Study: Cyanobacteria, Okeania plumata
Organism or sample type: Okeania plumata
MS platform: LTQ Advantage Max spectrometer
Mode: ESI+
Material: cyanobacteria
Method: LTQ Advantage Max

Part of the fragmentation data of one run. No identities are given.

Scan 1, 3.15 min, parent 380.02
347.0820 -- 0.801, 348.1655 -- 0.638, 349.2213 -- 0.377, 362.2880 -- 0.692, 365.2039 -- 0.440, 366.2969 -- 0.352, 370.8830 -- 1.000, 371.9054 -- 0.553, 373.2246 -- 0.418, 374.1219 -- 0.975

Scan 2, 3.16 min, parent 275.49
115.9661 -- 0.445, 133.1143 -- 0.282, 145.0217 -- 0.260, 147.1166 -- 0.449, 159.0910 -- 0.599, 161.1568 -- 0.461, 173.1513 -- 0.336, 229.0728 -- 0.360, 239.2604 -- 0.365, 257.1210 -- 1.000

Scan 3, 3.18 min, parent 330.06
129.1204 -- 0.526, 199.0753 -- 1.000, 212.9997 -- 0.525, 272.3141 -- 0.854, 298.1801 -- 0.701, 300.7209 -- 0.583, 307.9067 -- 0.501, 312.2314 -- 0.800, 317.7584 -- 0.643, 320.8036 -- 0.952

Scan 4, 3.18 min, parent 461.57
215.0175 -- 0.339, 247.0738 -- 0.888, 328.0551 -- 0.833, 364.6927 -- 0.271, 395.2428 -- 0.275, 404.1810 -- 0.235, 425.1091 -- 0.419, 429.1951 -- 0.282, 443.2279 -- 1.000, 452.5485 -- 0.433

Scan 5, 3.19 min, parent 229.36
104.9438 -- 0.061, 116.0977 -- 0.323, 134.9473 -- 1.000, 151.0827 -- 0.200, 153.9344 -- 0.061, 182.9842 -- 0.061, 187.1946 -- 0.060, 211.1727 -- 0.144, 220.0565 -- 0.065, 227.7643 -- 0.067

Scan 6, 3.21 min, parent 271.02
194.2477 -- 0.165, 194.9989 -- 0.166, 239.0614 -- 0.298, 243.1780 -- 0.298, 249.2664 -- 1.000, 253.2233 -- 0.445, 254.2977 -- 0.240, 256.2535 -- 0.373, 260.9758 -- 0.178, 262.3170 -- 0.300

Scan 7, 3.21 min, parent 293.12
180.1713 -- 0.116, 184.8634 -- 0.100, 234.8007 -- 0.117, 257.2994 -- 0.138, 265.1000 -- 0.141, 270.7840 -- 0.140, 274.3315 -- 0.190, 275.2574 -- 1.000, 282.8707 -- 0.200, 283.9365 -- 0.329

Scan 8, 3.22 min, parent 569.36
502.5854 -- 0.531, 503.3571 -- 0.432, 519.4082 -- 0.475, 523.0468 -- 0.435, 525.4335 -- 0.584, 537.2534 -- 0.429, 538.2637 -- 0.469, 546.6904 -- 0.428, 551.2153 -- 0.932, 560.0856 -- 1.000

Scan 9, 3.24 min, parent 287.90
129.9205 -- 0.833, 174.0427 -- 1.000, 227.1568 -- 0.698, 228.1669 -- 0.569, 230.2880 -- 0.693, 238.9487 -- 0.731, 256.2874 -- 0.594, 269.1026 -- 0.697, 270.1152 -- 0.991, 275.7969 -- 0.832

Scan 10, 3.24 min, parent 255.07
130.0646 -- 0.100, 200.8913 -- 0.106, 219.1070 -- 0.373, 223.2046 -- 0.078, 227.2471 -- 0.312, 231.1911 -- 0.120, 231.9499 -- 0.302, 237.1349 -- 1.000, 239.7367 -- 0.096, 245.7225 -- 0.102

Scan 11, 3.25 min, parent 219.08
120.0721 -- 0.255, 124.8918 -- 1.000, 135.0827 -- 0.106, 147.9720 -- 0.097, 173.0336 -- 0.147, 191.0702 -- 0.351, 195.9118 -- 0.305, 201.0596 -- 0.317, 213.1561 -- 0.284, 213.8486 -- 0.636

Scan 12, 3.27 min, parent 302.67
147.9450 -- 0.179, 158.0808 -- 0.385, 170.9836 -- 1.000, 184.9809 -- 0.169, 200.1186 -- 0.136, 244.1595 -- 0.166, 257.0947 -- 0.137, 284.3069 -- 0.152, 285.1440 -- 0.526, 288.1054 -- 0.270

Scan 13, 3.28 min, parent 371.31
329.0376 -- 0.130, 334.9791 -- 0.117, 353.2624 -- 1.000, 356.3897 -- 0.137, 361.8578 -- 0.117, 362.6553 -- 0.106, 366.0720 -- 0.147, 367.2512 -- 0.155, 368.3804 -- 0.436, 369.2803 -- 0.698

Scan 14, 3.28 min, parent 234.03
105.0192 -- 0.303, 174.2040 -- 0.107, 187.8954 -- 0.100, 202.0955 -- 0.156, 210.7872 -- 1.000, 216.1992 -- 0.325, 219.1902 -- 0.203, 219.8744 -- 0.188, 224.9330 -- 0.150, 227.8063 -- 0.286

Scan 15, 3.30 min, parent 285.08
176.9851 -- 0.268, 253.1519 -- 0.339, 253.9144 -- 0.255, 256.9292 -- 0.280, 261.9536 -- 0.491, 262.9308 -- 0.495, 267.0779 -- 1.000, 270.1877 -- 0.672, 270.9214 -- 0.764, 276.3458 -- 0.277

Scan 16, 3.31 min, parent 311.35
275.2715 -- 0.260, 280.2592 -- 0.264, 282.9664 -- 0.251, 289.3425 -- 0.284, 293.1754 -- 1.000, 294.2876 -- 0.268, 297.9241 -- 0.242, 299.0016 -- 0.273, 302.3164 -- 0.599, 305.0204 -- 0.219

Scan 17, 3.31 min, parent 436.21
378.2065 -- 0.325, 396.3399 -- 0.271, 404.4847 -- 0.271, 412.8202 -- 0.366, 413.8936 -- 0.358, 414.6649 -- 0.325, 418.2710 -- 0.937, 426.9357 -- 1.000, 427.8715 -- 0.456, 429.6627 -- 0.547

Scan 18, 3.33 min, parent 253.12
137.0532 -- 0.100, 195.1494 -- 0.106, 197.0601 -- 0.075, 217.2505 -- 0.250, 221.2658 -- 0.073, 225.2219 -- 0.613, 230.1982 -- 0.115, 235.1888 -- 1.000, 236.2867 -- 0.070, 241.9690 -- 0.086

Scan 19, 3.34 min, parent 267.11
120.9417 -- 0.046, 177.0873 -- 0.056, 179.1243 -- 0.042, 197.1459 -- 0.060, 206.9592 -- 0.042, 221.1057 -- 0.085, 235.2218 -- 1.000, 249.1064 -- 0.170, 255.0200 -- 0.072, 258.1010 -- 0.043

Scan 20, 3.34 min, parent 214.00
141.0383 -- 0.873, 142.0825 -- 0.528, 157.8769 -- 0.877, 168.1607 -- 1.000, 170.1725 -- 0.037, 185.9814 -- 0.070, 196.0081 -- 0.185, 200.8806 -- 0.040

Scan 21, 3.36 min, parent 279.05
86.0541 -- 0.356, 120.0515 -- 1.000, 149.1046 -- 0.261, 166.0914 -- 0.792, 220.9487 -- 0.298, 247.1617 -- 0.266, 261.1794 -- 0.722, 263.8639 -- 0.354, 270.2724 -- 0.413, 272.9076 -- 0.243

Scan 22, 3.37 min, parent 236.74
133.9818 -- 0.090, 143.9940 -- 0.105, 162.1290 -- 0.092, 166.0829 -- 0.206, 177.1418 -- 0.102, 209.2225 -- 0.097, 214.2358 -- 0.152, 218.1520 -- 1.000, 219.0804 -- 0.263, 230.7822 -- 0.156

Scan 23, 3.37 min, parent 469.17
307.2810 -- 1.000, 409.4621 -- 0.169, 437.2020 -- 0.255, 451.2007 -- 0.496, 454.4551 -- 0.193, 459.6736 -- 0.338, 460.4014 -- 0.562, 461.4998 -- 0.382, 462.2924 -- 0.583, 463.1775 -- 0.254

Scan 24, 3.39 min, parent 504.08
354.6636 -- 0.330, 367.9580 -- 0.314, 436.9980 -- 0.295, 437.8578 -- 0.928, 446.6610 -- 0.562, 480.5328 -- 0.304, 485.0623 -- 0.502, 486.1744 -- 1.000, 493.1225 -- 0.298, 494.8860 -- 0.811

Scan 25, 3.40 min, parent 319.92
154.8087 -- 0.239, 259.1591 -- 0.283, 262.8125 -- 0.509, 272.0041 -- 0.358, 301.1162 -- 0.859, 302.0861 -- 0.920, 303.1125 -- 0.205, 307.9235 -- 0.281, 311.3745 -- 1.000, 314.7113 -- 0.267

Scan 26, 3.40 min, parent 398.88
236.2180 -- 0.324, 341.1938 -- 0.554, 342.2173 -- 0.264, 379.9290 -- 0.324, 381.0332 -- 0.562, 384.3295 -- 1.000, 385.4425 -- 0.552, 389.2369 -- 0.713, 390.3558 -- 0.301, 392.3985 -- 0.275

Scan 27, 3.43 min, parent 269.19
177.0219 -- 0.189, 191.1481 -- 0.226, 192.9200 -- 1.000, 222.9369 -- 0.213, 237.0604 -- 0.246, 241.1531 -- 0.254, 246.1012 -- 0.176, 251.1633 -- 0.770, 257.1187 -- 0.188, 263.0370 -- 0.502

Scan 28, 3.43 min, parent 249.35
121.0790 -- 0.118, 161.1947 -- 0.140, 175.1573 -- 0.170, 176.9884 -- 0.547, 189.0000 -- 1.000, 203.0688 -- 0.377, 231.1405 -- 0.614, 232.0649 -- 0.100, 240.9825 -- 0.139, 246.2798 -- 0.113

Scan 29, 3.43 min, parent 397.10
338.2076 -- 0.444, 339.4154 -- 0.405, 348.8965 -- 0.428, 353.0381 -- 0.451, 361.2422 -- 0.437, 374.2775 -- 0.465, 375.1366 -- 0.689, 379.3976 -- 0.569, 384.0710 -- 1.000, 387.7953 -- 0.626

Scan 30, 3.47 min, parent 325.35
229.0946 -- 0.169, 266.9260 -- 0.274, 289.2538 -- 0.204, 296.7684 -- 0.283, 302.7023 -- 0.487, 303.7632 -- 0.244, 306.9192 -- 1.000, 313.2603 -- 0.136, 315.9542 -- 0.587, 316.8120 -- 0.258
